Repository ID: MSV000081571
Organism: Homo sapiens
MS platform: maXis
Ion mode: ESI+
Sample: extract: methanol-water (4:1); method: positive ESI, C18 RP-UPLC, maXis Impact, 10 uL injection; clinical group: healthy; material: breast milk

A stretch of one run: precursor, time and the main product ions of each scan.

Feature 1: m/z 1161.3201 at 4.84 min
      idx   Ion m/z INTENSITY
-----------------------------
        1   183.149        35
        2   198.123        35
        3   211.141        82
        4   226.118       100
        5   227.123        32
        6   268.166        42
        7   324.230        38
        8   340.161        56
        9   344.196        55
       10   410.237        44
       11   453.247        32
       12   473.241        47
       13   566.332        33
       14   578.303        36

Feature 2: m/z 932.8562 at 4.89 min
      idx   Ion m/z INTENSITY
-----------------------------
        1   120.081        34
        2   136.076        32
        3   169.096        36
        4   183.148        65
        5   211.143        56
        6   226.119       100
        7   268.164        56
        8   340.163        49
        9   344.197        34
       10   410.241        50
       11   473.236        44
       12   584.305        41
       13   776.461        36
       14   890.062        31

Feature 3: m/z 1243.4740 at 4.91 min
      idx   Ion m/z INTENSITY
-----------------------------
        1   169.097        25
        2   183.150        44
        3   211.142        38
        4   226.118       100
        5   268.165        21
        6   282.182        25
        7   318.146        34
        8   340.162        34
        9   367.238        26
       10   437.219        26
       11   465.212        22
       12   473.242        32
       13   566.332        29
       14   584.303        22

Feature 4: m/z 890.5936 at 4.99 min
      idx   Ion m/z INTENSITY
-----------------------------
        1   115.087        24
        2   120.080        19
        3   136.078        16
        4   183.149        58
        5   198.123        26
        6   211.144        50
        7   226.118       100
        8   226.155        20
        9   227.103        20
       10   245.128        15
       11   323.170        22
       12   340.162        18
       13   354.176        21
       14   436.251        20

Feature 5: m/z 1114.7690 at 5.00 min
      idx   Ion m/z INTENSITY
-----------------------------
        1   169.132        18
        2   183.149        40
        3   211.144        41
        4   226.118       100
        5   245.129        21
        6   282.179        15
        7   323.170        18
        8   339.201        15
        9   354.177        19
       10   367.236        15
       11   410.243        19
       12   436.254        28
       13   453.245        18
       14   473.234        15

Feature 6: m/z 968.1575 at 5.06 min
      idx   Ion m/z INTENSITY
-----------------------------
        1   120.080        16
        2   136.075        15
        3   169.133        14
        4   183.149        37
        5   198.123        18
        6   211.144        48
        7   226.119       100
        8   323.172        16
        9   327.165        16
       10   340.159        16
       11   354.176        20
       12   410.238        16
       13   436.251        22
       14   453.245        19

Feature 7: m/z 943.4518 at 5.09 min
      idx   Ion m/z INTENSITY
-----------------------------
        1   115.086        22
        2   183.149        45
        3   197.127        24
        4   198.122        19
        5   211.144        46
        6   226.118       100
        7   226.153        21
        8   233.128        19
        9   282.180        18
       10   327.167        17
       11   354.176        22
       12   436.254        24
       13   453.245        22
       14   507.219        17

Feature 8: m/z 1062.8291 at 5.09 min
      idx   Ion m/z INTENSITY
-----------------------------
        1   110.070        18
        2   183.148        54
        3   198.125        29
        4   211.145        45
        5   217.134        17
        6   226.118       100
        7   323.171        23
        8   324.224        19
        9   340.163        27
       10   354.178        19
       11   410.235        23
       12   436.253        25
       13   453.248        24
       14   624.368        20

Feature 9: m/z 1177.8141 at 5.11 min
      idx   Ion m/z INTENSITY
-----------------------------
        1   110.071        14
        2   129.102        14
        3   136.075        20
        4   183.151        22
        5   198.123        14
        6   211.143        40
        7   226.118       100
        8   323.172        17
        9   327.162        15
       10   341.182        29
       11   436.251        23
       12   511.293        21
       13   578.300        13
       14   624.371        19

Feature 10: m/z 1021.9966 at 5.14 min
      idx   Ion m/z INTENSITY
-----------------------------
        1   183.148        59
        2   198.124        30
        3   211.145        39
        4   212.150        20
        5   217.132        23
        6   226.118       100
        7   323.172        36
        8   325.191        24
        9   327.165        21
       10   354.179        33
       11   436.256        33
       12   437.256        25
       13   470.249        24
       14   511.288        20

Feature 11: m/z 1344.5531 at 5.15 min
      idx   Ion m/z INTENSITY
-----------------------------
        1   183.151        17
        2   211.143        36
        3   226.118       100
        4   268.164        16
        5   318.144        17
        6   323.174        16
        7   324.232        15
        8   388.158        18
        9   410.244        14
       10   436.254        29
       11   453.250        16
       12   470.251        14
       13   598.294        17
       14  1059.604        14

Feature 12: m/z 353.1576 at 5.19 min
      idx   Ion m/z INTENSITY
-----------------------------
        1   107.047        11
        2   115.041         8
        3   135.009         6
        4   175.023         8
        5   208.971         7
        6   211.033         6
        7   216.916         6
        8   235.105         9
        9   244.905         6
       10   250.963         6
       11   251.080         7
       12   285.065         6
       13   310.917         8
       14   353.157       100

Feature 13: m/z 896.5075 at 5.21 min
      idx   Ion m/z INTENSITY
-----------------------------
        1   136.075        23
        2   183.148        51
        3   198.125        35
        4   211.145        46
        5   212.143        16
        6   217.135        22
        7   226.118       100
        8   227.120        21
        9   308.196        15
       10   323.171        28
       11   340.160        23
       12   354.180        18
       13   410.241        20
       14   453.248        21

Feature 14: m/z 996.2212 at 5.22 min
      idx   Ion m/z INTENSITY
-----------------------------
        1   183.149        46
        2   211.144        40
        3   226.119       100
        4   268.127        37
        5   286.139        36
        6   323.173        42
        7   327.165        18
        8   354.176        40
        9   381.212        31
       10   399.221        19
       11   436.254        24
       12   453.245        18
       13   624.367        28
       14   729.399        19

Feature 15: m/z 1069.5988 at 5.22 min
      idx   Ion m/z INTENSITY
-----------------------------
        1   110.069        21
        2   183.149        55
        3   198.123        32
        4   211.142        53
        5   226.117       100
        6   323.169        37
        7   354.177        20
        8   436.255        49
        9   453.244        22
       10   470.246        24
       11   511.288        28
       12   598.301        29
       13   624.372        35
       14   640.375        31

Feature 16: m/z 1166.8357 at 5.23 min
      idx   Ion m/z INTENSITY
-----------------------------
        1   115.090        30
        2   183.151        80
        3   198.125        47
        4   211.143        56
        5   226.116       100
        6   309.155        34
        7   323.174        61
        8   354.177        24
        9   436.259        69
       10   511.282        44
       11   512.287        32
       12   598.302        35
       13   624.363        33
       14  1059.621        37

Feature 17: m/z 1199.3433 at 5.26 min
      idx   Ion m/z INTENSITY
-----------------------------
        1   183.150        28
        2   185.091        26
        3   197.128        23
        4   211.144        37
        5   212.105        22
        6   226.117       100
        7   226.156        30
        8   268.126        48
        9   286.142        48
       10   323.178        22
       11   381.211        40
       12   399.226        27
       13   436.253        32
       14   572.321        23

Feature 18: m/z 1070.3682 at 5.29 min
      idx   Ion m/z INTENSITY
-----------------------------
        1   115.087        21
        2   183.149        65
        3   197.127        20
        4   198.124        24
        5   211.144        25
        6   212.144        20
        7   226.119       100
        8   323.172        28
        9   340.162        18
       10   354.176        22
       11   436.257        29
       12   470.239        20
       13   598.303        20
       14   624.369        19

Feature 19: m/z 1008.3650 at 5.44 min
      idx   Ion m/z INTENSITY
-----------------------------
        1   115.090        15
        2   136.075        15
        3   183.149        46
        4   198.126        13
        5   211.144        33
        6   226.118       100
        7   227.117        18
        8   245.127        17
        9   268.165        21
       10   354.177        18
       11   367.235        15
       12   437.217        17
       13   624.376        14
       14   698.364        16

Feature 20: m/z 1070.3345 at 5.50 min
      idx   Ion m/z INTENSITY
-----------------------------
        1   183.151        31
        2   197.130        18
        3   198.121        23
        4   211.144        29
        5   212.145        19
        6   226.117       100
        7   309.153        20
        8   356.193        18
        9   436.253        35
       10   453.245        22
       11   470.242        30
       12   511.283        23
       13   598.298        24
       14   624.379        20

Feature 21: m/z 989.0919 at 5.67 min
      idx   Ion m/z INTENSITY
-----------------------------
        1   115.088        25
        2   183.148        48
        3   197.126        20
        4   211.149        32
        5   226.121       100
        6   309.155        18
        7   327.171        18
        8   388.165        22
        9   436.255        32
       10   453.249        19
       11   624.371        36
       12   626.383        19
       13   697.361        24
       14   903.012        18

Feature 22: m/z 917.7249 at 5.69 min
      idx   Ion m/z INTENSITY
-----------------------------
        1    86.097        15
        2   101.070        18
        3   169.132        17
        4   183.151        20
        5   211.144        25
        6   226.117       100
        7   261.130        15
        8   323.171        15
        9   339.201        17
       10   342.178        16
       11   354.176        28
       12   507.227        25
       13   511.288        23
       14   624.364        19

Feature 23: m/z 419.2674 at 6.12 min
      idx   Ion m/z INTENSITY
-----------------------------
        1   211.099        12
        2   212.103         5
        3   213.101         3
        4   229.110        22
        5   232.978         3
        6   247.121        63
        7   247.186         3
        8   248.125         8
        9   265.133       100
       10   266.138        13
       11   267.126         3
       12   283.145        21
       13   284.143         3
       14   383.243         4

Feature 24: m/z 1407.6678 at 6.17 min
      idx   Ion m/z INTENSITY
-----------------------------
        1    86.095        62
        2   129.101        99
        3   136.075        91
        4   159.090        98
        5   216.100        45
        6   244.091        55
        7   637.261        45
        8  1395.008        67
        9  1403.210        44
       10  1404.303       100
       11  1404.393        49
       12  1405.305        50
       13  1405.858        82
       14  1406.109        85

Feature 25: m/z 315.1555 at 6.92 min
      idx   Ion m/z INTENSITY
-----------------------------
        1   105.035        16
        2   106.042         6
        3   149.056        16
        4   171.011         7
        5   179.051         6
        6   205.964         6
        7   219.177        11
        8   239.130        21
        9   253.099         7
       10   257.141        35
       11   275.153       100
       12   276.158        22
       13   293.163        24
       14   309.139         7

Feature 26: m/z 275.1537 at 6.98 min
      idx   Ion m/z INTENSITY
-----------------------------
        1   110.980         3
        2   120.975         2
        3   149.024         2
        4   185.102         2
        5   191.079         2
        6   223.152         3
        7   239.131        21
        8   239.173         2
        9   240.130         3
       10   241.163         3
       11   243.133         2
       12   257.142        30
       13   258.148         5
       14   275.153       100

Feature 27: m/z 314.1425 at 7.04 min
      idx   Ion m/z INTENSITY
-----------------------------
        1   105.034        10
        2   107.049         8
        3   149.058        29
        4   188.081         8
        5   189.014         9
        6   239.132        21
        7   257.147        30
        8   269.085         8
        9   275.154       100
       10   276.154        17
       11   277.162         9
       12   277.188        10
       13   293.165        33
       14   294.167        13

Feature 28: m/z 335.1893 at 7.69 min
      idx   Ion m/z INTENSITY
-----------------------------
        1   131.001        18
        2   140.984        19
        3   142.999        12
        4   153.990        10
        5   157.018        13
        6   161.019        13
        7   163.004        11
        8   170.995        13
        9   174.992        14
       10   189.000        15
       11   225.041        12
       12   317.181        84
       13   318.183        26
       14   335.190       100

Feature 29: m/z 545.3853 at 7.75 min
      idx   Ion m/z INTENSITY
-----------------------------
        1   104.108         6
        2   184.072         6
        3   281.082         5
        4   317.183        73
        5   318.184        13
        6   319.182         6
        7   335.189       100
        8   336.189        13
        9   337.102         4
       10   337.135         4
       11   337.194         9
       12   398.284         4
       13   406.194         4
       14   528.481         6

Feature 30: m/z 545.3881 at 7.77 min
      idx   Ion m/z INTENSITY
-----------------------------
        1   139.146         5
        2   293.179         5
        3   317.177        77
        4   318.183        24
        5   323.195         8
        6   332.227         5
        7   335.191       100
        8   336.196        30
        9   337.099         6
       10   337.196         7
       11   343.245         5
       12   376.929         5
       13   388.990         6
       14   440.173         5

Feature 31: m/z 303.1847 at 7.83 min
      idx   Ion m/z INTENSITY
-----------------------------
        1   126.000         8
        2   141.054         5
        3   145.013         6
        4   155.040         7
        5   155.954         6
        6   178.112         7
        7   240.135         5
        8   240.224         7
        9   251.188         5
       10   267.167        12
       11   285.176        37
       12   288.908         7
       13   303.184       100

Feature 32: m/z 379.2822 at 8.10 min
      idx   Ion m/z INTENSITY
-----------------------------
        1   169.023        10
        2   170.997        18
        3   176.986         9
        4   189.006         8
        5   191.001        15
        6   206.092         7
        7   217.018         7
        8   225.036        10
        9   320.206         9
       10   336.154         8
       11   337.206        23
       12   338.209         8
       13   349.418         7
       14   379.287       100

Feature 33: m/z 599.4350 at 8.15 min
      idx   Ion m/z INTENSITY
-----------------------------
        1   319.197        18
        2   320.201         2
        3   337.207       100
        4   338.209        17
        5   355.216        26
        6   356.218         7

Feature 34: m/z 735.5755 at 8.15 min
      idx   Ion m/z INTENSITY
-----------------------------
        1   125.001         2
        2   184.073        58
        3   185.076        13
        4   325.222         2
        5   336.958         2
        6   337.106         3
        7   337.199         3
        8   338.167         3
        9   377.149         4
       10   377.272         2
       11   379.283       100
       12   380.286        21
       13   544.297         2
       14   732.554         4

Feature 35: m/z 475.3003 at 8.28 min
      idx   Ion m/z INTENSITY
-----------------------------
        1   156.984         5
        2   184.068        10
        3   205.018         7
        4   251.048       100
        5   252.055        11
        6   269.060         7
        7   307.110        95
        8   308.113        11
        9   352.301         6
       10   363.170        54
       11   364.173         5
       12   419.240         9
       13   433.237         5
       14   435.027         5

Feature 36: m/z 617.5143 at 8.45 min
      idx   Ion m/z INTENSITY
-----------------------------
        1   112.111        13
        2   115.962        13
        3   123.120        15
        4   235.131        12
        5   250.176        13
        6   264.270        18
        7   274.935        14
        8   303.815        18
        9   413.322        12
       10   413.978        14
       11   445.835        14
       12   531.723        18
       13   540.013        41
       14   617.510       100

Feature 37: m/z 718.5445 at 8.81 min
      idx   Ion m/z INTENSITY
-----------------------------
        1    95.085         4
        2    97.103         4
        3   184.075        42
        4   185.076         5
        5   186.945         4
        6   239.236        14
        7   264.265         3
        8   265.254        12
        9   282.278         5
       10   339.295         7
       11   575.498         3
       12   577.520       100
       13   578.525        31
       14   579.530         7

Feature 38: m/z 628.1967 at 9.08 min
      idx   Ion m/z INTENSITY
-----------------------------
        1   167.055        21
        2   223.065        58
        3   225.046        35
        4   281.050        16
        5   285.012        43
        6   299.061        58
        7   300.067        33
        8   303.023        24
        9   355.070       100
       10   356.073        26
       11   357.069        22
       12   359.033        19
       13   373.083        16
       14   429.089        19

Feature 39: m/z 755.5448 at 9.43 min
      idx   Ion m/z INTENSITY
-----------------------------
        1   184.073       100
        2   185.077         5
        3   203.177         2
        4   361.275         7
        5   362.284         4
        6   389.256         2
        7   389.304         3
        8   392.287         2
        9   505.340         2
       10   563.382         4
       11   694.521         2

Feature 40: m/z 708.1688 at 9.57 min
      idx   Ion m/z INTENSITY
-----------------------------
        1    86.102         4
        2   184.075       100
        3   184.108         4
        4   185.082         4
        5   225.058         3
        6   291.235         4
        7   300.065         5
        8   301.055         5
        9   303.051         3
       10   342.024         5
       11   356.072         7
       12   357.068         4
       13   358.081         6
       14   708.167        21

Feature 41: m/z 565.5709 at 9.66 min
      idx   Ion m/z INTENSITY
-----------------------------
        1   172.120         2
        2   281.294        12
        3   282.240         3
        4   282.281       100
        5   282.337         4
        6   283.282        12
        7   299.308        19
        8   309.326        12
        9   310.311        70
       10   311.314        17
       11   327.341        10
       12   328.350         4
       13   507.327         2
       14   565.565         5

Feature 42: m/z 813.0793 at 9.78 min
      idx   Ion m/z INTENSITY
-----------------------------
        1   125.002         6
        2   175.136         7
        3   184.074       100
        4   185.077         8
        5   215.166         7
        6   389.262         7
        7   447.291        18
        8   503.324         8
        9   505.340         7
       10   563.381        13
       11   621.430         7
       12   679.465        10
       13   680.464         9
       14   737.500        13

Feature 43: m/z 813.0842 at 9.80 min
      idx   Ion m/z INTENSITY
-----------------------------
        1   117.094        13
        2   175.135        10
        3   184.074       100
        4   185.076         9
        5   367.273        10
        6   389.251        13
        7   447.295        12
        8   505.337        16
        9   563.377        11
       10   621.425         8
       11   622.413         9
       12   679.473        12
       13   737.505         9
       14   795.553         8

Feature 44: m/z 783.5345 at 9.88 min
      idx   Ion m/z INTENSITY
-----------------------------
        1   117.093        10
        2   163.101         6
        3   184.075       100
        4   185.076         6
        5   203.124         5
        6   233.183         6
        7   417.240        11
        8   475.289         8
        9   533.330        12
       10   534.329         6
       11   649.425         8
       12   765.505         6
       13   766.500         5
       14   783.542        10

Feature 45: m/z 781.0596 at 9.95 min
      idx   Ion m/z INTENSITY
-----------------------------
        1   157.124        22
        2   184.076       100
        3   223.060        32
        4   285.010        29
        5   286.004        20
        6   299.063        27
        7   300.060        26
        8   355.074        41
        9   356.070        41
       10   357.072        45
       11   359.065        22
       12   371.101        18
       13   373.098        21
       14   431.084        18

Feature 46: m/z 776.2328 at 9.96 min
      idx   Ion m/z INTENSITY
-----------------------------
        1   167.057        17
        2   223.065        40
        3   267.000        16
        4   285.011        31
        5   299.063        69
        6   300.065        22
        7   303.021        15
        8   355.072       100
        9   356.073        41
       10   357.068        22
       11   359.031        50
       12   360.029        17
       13   371.102        31
       14   429.089        26

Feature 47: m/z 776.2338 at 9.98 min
      idx   Ion m/z INTENSITY
-----------------------------
        1   223.064        47
        2   281.053        19
        3   285.011        25
        4   299.064        53
        5   303.021        16
        6   341.021        20
        7   355.072       100
        8   356.072        33
        9   357.065        31
       10   359.030        52
       11   360.029        18
       12   371.103        23
       13   429.091        21
       14   430.087        19

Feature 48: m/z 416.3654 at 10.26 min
      idx   Ion m/z INTENSITY
-----------------------------
        1   123.078         3
        2   135.083         3
        3   137.061         4
        4   149.022         3
        5   149.096         5
        6   150.069        18
        7   151.076       100
        8   152.081        18
        9   164.081         3
       10   165.090         3
       11   177.090        12
       12   191.110        23
       13   192.112        10
       14   416.367        24
